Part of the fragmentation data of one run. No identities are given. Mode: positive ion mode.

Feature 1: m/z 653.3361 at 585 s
369.183[999]
447.168[278]
597.253[295]

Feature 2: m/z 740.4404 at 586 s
181.026[66]
184.073[36]
216.123[52]
243.289[86]
369.182[999]
447.169[322]
621.302[69]
653.334[53]

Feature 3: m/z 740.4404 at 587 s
369.168[116]
653.296[999]

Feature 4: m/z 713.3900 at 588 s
369.143[84]
370.149[103]
371.171[52]
653.588[125]
654.391[767]
655.350[999]

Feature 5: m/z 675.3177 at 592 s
469.241[999]
470.215[120]
615.412[108]
619.363[120]
657.447[133]

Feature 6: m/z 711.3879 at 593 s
369.182[999]
447.169[279]
597.273[41]
621.313[63]
653.334[57]

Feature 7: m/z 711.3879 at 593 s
369.134[136]
447.244[32]
653.266[999]

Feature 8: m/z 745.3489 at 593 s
119.103[38]
137.015[45]
137.022[36]
165.890[40]
181.020[42]
207.892[46]
209.951[40]
219.095[45]
228.019[45]
387.149[221]
514.486[40]
526.732[50]
575.173[269]
610.599[42]
631.235[999]
687.298[659]
688.303[76]

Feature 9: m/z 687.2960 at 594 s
198.992[229]
331.086[258]
387.149[711]
388.152[67]
519.110[149]
575.173[795]
576.176[109]
631.236[999]
632.240[160]
687.299[235]

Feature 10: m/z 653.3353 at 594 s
181.026[238]
267.151[37]
369.182[999]
447.169[283]
597.272[64]
621.309[66]
653.336[108]

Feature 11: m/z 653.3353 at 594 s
369.126[999]
447.140[285]
597.152[215]

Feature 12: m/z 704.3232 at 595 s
118.062[39]
139.853[34]
145.079[35]
165.028[32]
198.992[96]
331.086[108]
353.667[36]
355.420[35]
387.148[400]
440.518[34]
467.778[38]
519.106[65]
575.174[517]
592.232[62]
609.590[34]
631.234[999]
648.244[63]
657.318[33]
687.296[463]

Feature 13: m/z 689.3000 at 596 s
198.992[79]
200.989[159]
331.086[62]
332.090[56]
333.083[209]
387.149[125]
388.152[161]
389.146[578]
520.114[40]
521.108[138]
575.173[60]
576.176[226]
577.170[747]
632.239[291]
633.234[999]
689.297[243]

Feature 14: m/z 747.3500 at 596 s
687.297[229]
688.329[549]
689.303[999]

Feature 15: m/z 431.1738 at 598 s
161.002[877]
179.038[191]
215.201[42]
225.098[466]
243.080[48]
255.098[56]
271.271[33]
279.125[53]
281.184[39]
311.279[117]
319.064[398]
335.166[220]
357.114[45]
375.118[999]
413.213[65]

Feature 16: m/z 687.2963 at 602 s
198.992[194]
331.086[244]
387.149[653]
519.110[144]
575.173[767]
631.236[999]
687.298[235]

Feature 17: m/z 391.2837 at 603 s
72.097[54]
113.108[380]
149.006[999]
150.049[451]
167.024[216]
168.119[86]
261.125[100]
262.144[147]
279.171[414]
280.141[948]
374.178[70]
375.227[32]

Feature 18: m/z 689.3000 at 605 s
198.992[71]
200.989[161]
239.047[30]
331.086[50]
332.089[42]
333.083[190]
387.149[101]
388.152[128]
389.146[594]
520.115[33]
521.107[125]
575.176[42]
576.175[196]
577.170[751]
632.238[243]
633.233[999]
689.297[227]

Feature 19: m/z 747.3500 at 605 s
687.330[211]
688.375[579]
689.356[999]
697.497[32]
729.799[64]

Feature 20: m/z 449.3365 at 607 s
141.125[74]
142.134[86]
169.136[57]
184.229[151]
206.188[415]
207.232[366]
238.115[79]
239.225[113]
243.006[184]
249.197[74]
264.238[59]
265.051[54]
291.293[107]
319.259[88]
323.273[101]
329.266[52]
335.228[64]
339.341[60]
351.208[53]
365.091[77]
375.304[73]
376.007[67]
389.331[383]
390.399[116]
391.373[386]
393.317[115]
399.451[50]
404.407[63]
405.401[53]
408.660[49]
413.435[227]
417.376[63]
418.447[190]
431.339[999]
432.275[343]
433.299[120]

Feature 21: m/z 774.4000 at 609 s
268.271[65]
371.151[42]
490.333[59]
521.405[36]
559.320[36]
565.587[44]
576.251[47]
580.575[59]
623.582[67]
641.414[48]
654.645[100]
656.502[81]
662.334[85]
672.529[65]
685.029[46]
687.345[999]
689.180[272]
690.122[98]
697.698[45]
698.509[46]
707.380[56]
711.240[45]
713.488[54]
714.583[182]
716.515[190]
718.612[54]
720.150[45]
730.378[55]
731.397[90]
733.976[33]
735.630[48]
738.413[46]
740.563[44]
755.726[47]
756.551[349]
757.694[209]

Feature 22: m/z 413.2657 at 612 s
171.019[8]
189.047[9]
301.119[202]
311.327[9]
325.136[8]
353.240[16]
395.286[24]
396.278[9]
413.270[999]

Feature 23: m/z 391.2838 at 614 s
113.103[337]
114.130[160]
149.035[999]
150.031[579]
167.057[213]
168.059[137]
261.257[88]
262.130[145]
279.150[501]
280.158[916]
375.158[60]

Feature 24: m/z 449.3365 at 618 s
156.137[463]
166.109[475]
167.101[419]
184.108[999]
399.194[388]
405.295[899]

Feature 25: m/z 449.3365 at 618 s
141.147[247]
142.104[102]
184.165[288]
207.129[154]
210.977[86]
221.199[113]
237.282[70]
239.272[338]
243.125[132]
261.213[79]
289.227[103]
290.297[188]
291.211[167]
293.170[70]
309.188[110]
319.225[86]
329.203[104]
333.139[73]
361.189[95]
365.043[118]
377.327[72]
389.289[406]
390.246[239]
391.195[252]
393.157[186]
403.358[104]
405.368[277]
413.307[382]
414.253[100]
417.152[97]
418.287[318]
419.498[121]
430.652[83]
431.286[999]
432.159[499]
432.946[89]

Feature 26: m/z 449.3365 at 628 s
123.155[40]
141.110[90]
143.120[48]
209.232[54]
239.115[85]
243.103[53]
273.279[60]
275.091[126]
278.201[35]
279.122[48]
289.242[71]
290.125[96]
291.191[156]
301.309[81]
308.331[59]
309.264[54]
329.059[48]
343.235[35]
359.316[40]
364.272[55]
389.178[196]
390.181[56]
391.141[225]
393.131[128]
395.294[53]
403.312[92]
405.099[139]
405.827[44]
407.205[58]
413.117[139]
414.197[91]
417.129[39]
419.130[57]
431.305[999]
432.350[248]
441.261[38]

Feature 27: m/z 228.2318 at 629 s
99.044[38]
132.169[25]
154.127[22]
164.173[37]
168.209[21]
169.179[78]
170.196[177]
171.129[39]
181.100[15]
182.207[80]
186.181[68]
187.166[15]
192.238[90]
193.228[279]
200.161[56]
211.219[494]
228.228[999]

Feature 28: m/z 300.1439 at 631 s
114.106[43]
176.197[47]
183.108[30]
211.132[42]
223.184[31]
225.073[80]
226.040[109]
236.131[53]
240.279[58]
242.127[80]
243.105[51]
250.212[39]
254.243[91]
255.283[34]
258.059[63]
259.075[37]
264.127[45]
272.286[56]
282.116[338]
283.121[999]

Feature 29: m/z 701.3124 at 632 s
198.992[203]
331.086[229]
387.149[710]
505.094[154]
533.125[81]
561.157[800]
589.188[542]
617.219[528]
645.251[999]
673.282[99]
701.313[324]

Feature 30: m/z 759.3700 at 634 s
219.183[67]
505.331[31]
674.175[36]
683.642[44]
691.460[72]
699.357[38]
701.382[999]
702.319[34]
703.458[84]
740.901[31]
741.575[61]

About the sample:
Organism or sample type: Homo sapiens
MS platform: LTQ Velos ETD
Study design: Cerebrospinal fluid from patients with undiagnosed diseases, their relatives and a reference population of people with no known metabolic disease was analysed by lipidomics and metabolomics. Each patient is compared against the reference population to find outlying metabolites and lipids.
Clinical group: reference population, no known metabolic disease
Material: cerebrospinal fluid
Method: LC-MS/MS lipidomics, positive mode
Dataset: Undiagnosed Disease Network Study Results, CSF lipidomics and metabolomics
